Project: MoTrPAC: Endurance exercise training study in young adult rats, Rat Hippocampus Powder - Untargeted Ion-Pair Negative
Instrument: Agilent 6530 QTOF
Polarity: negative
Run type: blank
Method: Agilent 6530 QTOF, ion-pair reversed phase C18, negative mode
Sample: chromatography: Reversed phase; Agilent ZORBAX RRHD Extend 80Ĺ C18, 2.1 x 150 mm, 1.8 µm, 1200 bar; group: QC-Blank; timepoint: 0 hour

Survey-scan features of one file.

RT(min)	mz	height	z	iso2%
13.56	917.063	1.6e3	-	-
13.56	772.052	1.6e3	-	-
13.56	830.057	1.4e3	-	-
13.56	770.055	1.4e3	-	-
13.56	551.026	1.4e3	-	-
13.56	596.003	1.4e3	-	-
13.56	554.008	1.3e3	-	-
13.56	909.073	1.2e3	-	-
13.56	959.068	1.2e3	-	-
13.56	940.074	9.1e2	-	-
13.57	712.045	1.6e3	-	-
13.57	921.052	1.4e3	-	-
13.57	911.049	1.4e3	1	-
13.57	951.054	1.3e3	-	-
13.57	852.071	1.3e3	-	-
13.57	906.065	1.1e3	-	-
13.57	1009.073	1.1e3	-	-
13.57	543.020	1.0e3	-	-
13.57	967.068	9.6e2	-	-
13.57	989.063	8.9e2	-	-
13.59	740.043	1.7e3	-	-
13.59	641.020	1.7e3	-	-
13.59	828.062	1.6e3	-	-
13.59	893.063	1.6e3	-	-
13.59	692.044	1.6e3	-	-
13.59	555.012	1.5e3	-	-
13.59	822.052	1.4e3	-	-
13.59	629.019	1.3e3	-	-
13.59	607.023	1.2e3	-	-
13.59	876.069	1.2e3	-	-
13.59	957.051	1.1e3	-	-
13.59	896.053	8.8e2	-	-
13.59	131.945	7.6e2	-	-
13.59	477.951	6.7e2	-	-
13.61	881.063	1.8e3	-	-
13.61	891.064	1.6e3	-	-
13.61	876.054	1.4e3	-	-
13.61	963.058	1.1e3	-	-
13.61	535.019	1.0e3	-	-
13.61	654.035	9.3e2	-	-
13.61	987.059	8.1e2	-	-
13.62	734.048	1.7e3	-	-
13.62	855.063	1.6e3	-	-
13.62	903.056	1.5e3	-	-
13.62	913.063	1.4e3	-	-
13.62	864.056	1.3e3	-	-
13.62	660.039	1.3e3	-	-
13.62	947.062	1.3e3	1	-
13.62	573.015	9.8e2	-	-
13.62	1005.040	6.9e2	-	-
13.64	895.061	1.5e3	-	-
13.64	696.037	1.4e3	-	-
13.64	915.058	1.4e3	-	-
13.64	814.045	1.2e3	-	-
13.64	565.019	1.2e3	-	-
13.64	900.067	1.1e3	-	-
13.64	714.028	1.0e3	-	-
13.64	969.051	7.3e2	-	-
13.66	758.049	1.7e3	-	-
13.66	806.057	1.6e3	-	-
13.66	788.052	1.4e3	-	-
13.66	678.041	1.3e3	-	-
13.66	818.049	1.3e3	-	-
13.66	750.055	1.3e3	-	-
13.66	922.071	1.1e3	-	-
13.66	646.023	1.1e3	-	-
13.66	571.011	1.0e3	-	-
13.66	975.074	9.4e2	-	-
13.66	971.059	8.3e2	-	-
13.67	798.052	1.7e3	-	-
13.67	694.039	1.3e3	-	-
13.67	768.046	1.3e3	-	-
13.67	625.021	1.3e3	-	-
13.67	569.021	1.1e3	-	-
13.67	381.165	9.9e2	-	-
13.67	935.050	9.9e2	-	-
13.67	1041.056	6.5e2	-	-
13.69	780.052	1.6e3	-	-
13.69	863.064	1.5e3	-	-
13.69	904.071	1.5e3	-	-
13.69	100.934	1.5e3	-	-
13.69	615.017	1.4e3	-	-
13.69	645.022	1.3e3	-	-
13.69	914.066	1.1e3	-	-
13.69	577.011	1.1e3	-	-
13.69	936.064	1.0e3	-	-
13.69	664.089	7.4e2	-	-
13.71	850.055	1.7e3	-	-
13.71	689.022	1.7e3	-	-
13.71	909.057	1.4e3	-	-
13.71	790.044	1.4e3	-	-
13.71	891.048	1.3e3	-	-
13.71	892.063	1.3e3	-	-
13.71	925.071	1.2e3	1	-
13.71	623.014	1.2e3	-	-
13.71	670.026	1.2e3	-	-
13.71	430.292	1.1e3	-	-
13.71	143.991	1.0e3	-	-
13.71	958.094	8.2e2	-	-
13.72	687.025	1.7e3	-	-
13.72	605.009	1.5e3	-	-
13.72	776.038	1.5e3	-	-
13.72	883.070	1.4e3	1	-
13.72	874.056	1.4e3	-	-
13.72	852.052	1.4e3	-	-
13.72	890.076	1.2e3	-	-
13.72	484.278	1.2e3	-	-
13.72	908.069	1.1e3	-	-
13.72	500.252	9.5e2	-	-
13.72	924.059	8.7e2	-	-
13.72	962.066	8.1e2	-	-
13.72	1032.064	8.0e2	-	-
13.74	826.053	1.8e3	-	-
13.74	802.050	1.7e3	-	-
13.74	875.053	1.7e3	-	-
13.74	677.023	1.7e3	-	-
13.74	866.062	1.6e3	-	-
13.74	870.062	1.6e3	-	-
13.74	880.066	1.5e3	-	-
13.74	665.039	1.4e3	-	-
13.74	662.018	1.4e3	-	-
13.74	846.050	1.3e3	-	-
13.74	930.073	1.0e3	-	-
13.74	611.018	1.0e3	-	-
13.74	1115.044	9.8e2	-	-
13.76	742.041	1.6e3	-	-
13.76	864.072	1.5e3	-	-
13.76	655.032	1.4e3	-	-
13.76	786.055	1.4e3	-	-
13.76	708.040	1.3e3	-	-
13.76	617.029	1.3e3	-	-
13.76	664.028	1.1e3	-	-
13.76	899.040	1.1e3	-	-
13.76	941.060	1.1e3	-	-
13.76	973.045	6.8e2	-	-
13.77	790.056	1.7e3	-	-
13.77	814.056	1.6e3	-	-
13.77	770.051	1.6e3	-	-
13.77	752.041	1.5e3	-	-
13.77	722.053	1.3e3	-	-
13.77	674.038	1.3e3	-	-
13.77	860.067	1.3e3	-	-
13.77	658.043	1.2e3	-	-
13.77	680.026	1.2e3	-	-
13.77	909.076	1.1e3	-	-
13.77	955.063	1.0e3	-	-
13.77	950.065	8.8e2	-	-
13.77	445.303	8.1e2	-	-
13.77	652.029	7.7e2	-	-
13.79	703.027	1.7e3	-	-
13.79	872.058	1.6e3	-	-
13.79	760.037	1.6e3	-	-
13.79	836.061	1.6e3	-	-
13.79	661.019	1.6e3	-	-
13.79	882.064	1.5e3	-	-
13.79	762.049	1.5e3	-	-
13.79	758.059	1.4e3	-	-
13.79	897.065	1.3e3	1	-
13.79	539.357	1.3e3	-	-
13.79	627.021	1.3e3	-	-
13.79	894.062	1.2e3	-	-
13.79	918.071	1.2e3	-	-
13.79	712.032	1.2e3	-	-
13.79	914.073	1.1e3	-	-
13.79	920.061	1.0e3	-	-
13.79	700.029	9.7e2	-	-
13.81	732.040	1.6e3	-	-
13.81	740.054	1.5e3	-	-
13.81	645.031	1.5e3	-	-
13.81	689.040	1.4e3	-	-
13.81	858.061	1.3e3	-	-
13.81	882.077	1.3e3	-	-
13.81	609.016	1.1e3	-	-
13.81	946.071	1.1e3	-	-
13.82	805.041	1.8e3	-	-
13.82	593.021	1.7e3	-	-
13.82	834.050	1.7e3	-	-
13.82	822.053	1.6e3	-	-
13.82	871.048	1.5e3	-	-
13.82	633.028	1.5e3	-	-
13.82	764.056	1.4e3	-	-
13.82	709.042	1.3e3	-	-
13.82	844.060	1.2e3	-	-
13.82	702.032	1.2e3	-	-
13.82	888.069	1.1e3	-	-
13.84	838.070	1.7e3	-	-
13.84	669.020	1.6e3	-	-
13.84	808.059	1.6e3	-	-
13.84	782.049	1.6e3	-	-
13.84	726.031	1.5e3	-	-
13.84	754.054	1.4e3	-	-
13.84	887.047	1.3e3	-	-
13.84	954.057	1.2e3	-	-
13.84	891.057	1.1e3	-	-
13.84	926.065	1.0e3	-	-
13.84	1165.040	8.5e2	-	-
13.84	944.074	7.4e2	-	-
13.86	766.062	1.7e3	-	-
13.86	840.058	1.6e3	-	-
13.86	846.058	1.6e3	-	-
13.86	878.058	1.5e3	-	-
13.86	756.055	1.5e3	-	-
13.86	824.061	1.4e3	-	-
13.86	806.057	1.4e3	-	-
13.86	870.069	1.4e3	-	-
13.86	848.062	1.3e3	-	-
13.86	790.048	1.2e3	-	-
13.86	740.039	1.2e3	-	-
13.86	911.033	1.1e3	-	-
13.86	1040.041	1.1e3	-	-
13.86	513.994	1.1e3	-	-
13.86	1157.046	9.6e2	-	-
13.86	1063.047	9.2e2	-	-
13.86	486.257	8.1e2	-	-
13.86	1051.062	6.6e2	-	-
13.86	987.030	6.0e2	-	-
13.87	721.028	1.7e3	-	-
13.87	817.045	1.6e3	1	-
13.87	834.064	1.5e3	-	-
13.87	838.054	1.4e3	-	-
13.87	746.035	1.4e3	-	-
13.87	287.122	1.3e3	-	-
13.87	952.071	1.2e3	-	-
13.87	551.327	1.2e3	-	-
13.87	906.064	1.0e3	-	-
13.89	719.032	1.7e3	-	-
13.89	805.057	1.5e3	-	-
13.89	747.030	1.5e3	-	-
13.89	820.056	1.5e3	-	-
13.89	794.055	1.2e3	-	-
13.89	900.074	1.1e3	-	-
13.89	619.014	1.1e3	-	-
13.89	1080.954	8.9e2	-	-
13.89	942.075	8.6e2	-	-
13.89	1089.031	8.4e2	-	-
13.89	1033.050	8.4e2	-	-
13.91	787.036	1.6e3	-	-
13.91	856.052	1.5e3	-	-
13.91	707.024	1.3e3	-	-
13.91	786.055	1.3e3	-	-
13.91	717.018	1.2e3	-	-
13.91	1013.043	1.0e3	-	-
13.91	931.052	1.0e3	-	-
13.91	710.029	1.0e3	-	-
13.91	1007.046	9.8e2	-	-
13.91	934.072	9.3e2	-	-
13.91	955.050	8.3e2	-	-
13.91	1095.070	8.3e2	-	-
13.92	842.068	1.3e3	-	-
13.92	711.028	1.3e3	-	-
13.92	896.068	1.3e3	-	-
13.92	865.059	1.2e3	-	-
13.92	767.026	1.2e3	-	-
13.92	402.297	1.2e3	-	-
13.92	933.049	1.2e3	-	-
13.92	718.036	1.1e3	-	-
13.92	1159.054	1.1e3	-	-
13.92	390.000	9.4e2	-	-
13.94	143.992	1.6e3	-	-
13.94	850.060	1.5e3	-	-
13.94	748.047	1.5e3	-	-
13.94	802.058	1.4e3	-	-
13.94	862.064	1.4e3	-	-
13.94	784.055	1.3e3	-	-
13.94	665.024	1.3e3	-	-
13.94	780.049	1.2e3	-	-
13.94	756.035	1.2e3	-	-
13.94	901.056	1.0e3	-	-
13.94	932.069	1.0e3	-	-
13.94	497.313	9.2e2	-	-
13.94	989.047	8.7e2	-	-
13.94	935.047	8.4e2	-	-
13.96	1141.040	1.6e3	-	-
13.96	775.036	1.6e3	-	-
13.96	841.051	1.5e3	-	-
13.96	713.026	1.2e3	-	-
13.96	764.066	1.1e3	-	-
13.96	667.017	1.1e3	-	-
13.96	837.046	1.1e3	-	-
13.96	1048.056	1.0e3	-	-
13.96	995.979	1.0e3	-	-
13.96	965.044	9.6e2	-	-
13.96	908.068	9.5e2	-	-
13.96	860.056	8.9e2	-	-
13.96	906.050	8.3e2	-	-
13.97	832.065	1.3e3	-	-
13.97	1124.207	1.1e3	-	-
13.97	141.017	1.1e3	-	-
13.97	928.066	1.1e3	-	-
13.97	1066.039	1.0e3	-	-
13.97	1031.049	9.8e2	-	-
13.97	691.021	8.0e2	-	-
13.99	472.253	1.5e3	-	-
13.99	834.049	1.4e3	-	-
13.99	708.029	1.2e3	-	-
13.99	840.040	1.2e3	-	-
13.99	671.016	1.2e3	-	-
13.99	944.061	1.1e3	-	-
13.99	760.048	1.1e3	-	-
13.99	859.031	8.2e2	-	-
14.01	1113.047	1.5e3	-	-
14.01	401.339	1.4e3	-	-
14.01	1023.051	1.2e3	-	-
14.01	474.980	1.0e3	-	-
14.01	972.049	7.6e2	-	-
14.02	1043.043	1.2e3	-	-
14.02	848.052	1.2e3	-	-
14.02	1004.051	1.1e3	-	-
14.02	479.265	1.0e3	-	-
14.02	100.934	1.0e3	-	-
14.02	905.069	8.6e2	-	-
14.02	882.069	8.3e2	-	-
14.02	1165.923	7.7e2	-	-
14.02	706.043	6.8e2	-	-
14.04	1195.062	1.6e3	-	-
14.04	1119.057	1.5e3	-	-
14.04	1069.042	1.4e3	-	-
14.04	940.056	1.3e3	-	-
14.04	961.036	1.2e3	-	-
14.04	636.013	1.0e3	-	-
14.04	1018.070	1.0e3	-	-
14.04	835.042	9.6e2	-	-
14.04	894.063	9.1e2	-	-
14.04	1052.057	8.8e2	-	-
14.04	1039.227	8.4e2	-	-
14.04	928.050	7.8e2	-	-
14.05	1083.047	1.5e3	-	-
14.05	1089.028	1.4e3	-	-
14.05	803.047	1.1e3	-	-
14.05	864.040	1.1e3	-	-
14.05	542.315	1.0e3	-	-
14.05	864.091	9.7e2	-	-
14.05	966.040	8.2e2	-	-
14.05	893.041	6.9e2	-	-
14.07	1111.046	1.7e3	-	-
14.07	1135.050	1.6e3	-	-
14.07	1035.046	1.5e3	-	-
14.07	1003.040	1.5e3	-	-
14.07	1005.047	1.2e3	-	-
14.07	921.046	1.1e3	-	-
14.07	858.054	1.0e3	-	-
14.07	836.068	9.9e2	-	-
14.07	937.036	9.2e2	-	-
14.07	877.044	9.1e2	-	-
14.07	593.021	8.0e2	-	-
14.07	1168.698	7.7e2	-	-
14.09	1171.051	1.7e3	-	-
14.09	1160.068	1.1e3	-	-
14.09	1047.052	1.1e3	-	-
14.09	1098.058	1.1e3	-	-
14.09	1002.066	1.0e3	-	-
14.09	941.038	9.4e2	-	-
14.09	819.043	8.0e2	-	-
14.10	1164.068	1.5e3	-	-
14.10	1166.059	1.4e3	-	-
14.10	967.044	1.4e3	-	-
14.10	1045.054	1.3e3	-	-
14.10	987.036	1.1e3	-	-
14.10	969.032	1.1e3	-	-
14.10	954.045	1.1e3	-	-
14.10	843.046	1.0e3	-	-
14.10	1026.056	1.0e3	-	-
14.10	912.060	1.0e3	-	-
14.10	973.037	9.8e2	-	-
14.10	481.300	9.5e2	-	-
14.10	511.018	8.8e2	-	-
14.10	681.002	8.8e2	-	-
14.12	1137.058	1.7e3	-	-
14.12	1169.053	1.7e3	-	-
14.12	1161.055	1.6e3	-	-
14.12	1093.054	1.6e3	-	-
14.12	1087.051	1.6e3	-	-
14.12	1057.034	1.4e3	-	-
14.12	1192.069	1.4e3	-	-
14.12	1015.043	1.4e3	-	-
14.12	1168.071	1.2e3	-	-
14.12	958.050	1.1e3	-	-
14.12	469.284	9.8e2	-	-
14.12	942.052	9.0e2	-	-
14.12	771.041	8.4e2	-	-
14.14	1115.055	1.7e3	-	-
14.14	1074.058	1.7e3	-	-
14.14	1029.043	1.7e3	-	-
14.14	1063.033	1.7e3	-	-
14.14	1100.065	1.7e3	-	-
14.14	1186.072	1.6e3	-	-
14.14	1127.053	1.6e3	-	-
14.14	1073.043	1.6e3	-	-
14.14	1124.060	1.5e3	-	-
14.14	1049.054	1.5e3	1	-
14.14	1120.052	1.5e3	-	-
14.14	1061.046	1.5e3	-	-
14.14	1092.065	1.3e3	-	-
14.14	1106.060	1.2e3	-	-
14.14	962.049	1.2e3	-	-
14.14	927.031	1.0e3	-	-
14.14	926.045	8.7e2	-	-
14.15	1000.047	1.4e3	-	-
14.15	1012.035	1.2e3	-	-
14.15	946.035	8.4e2	-	-
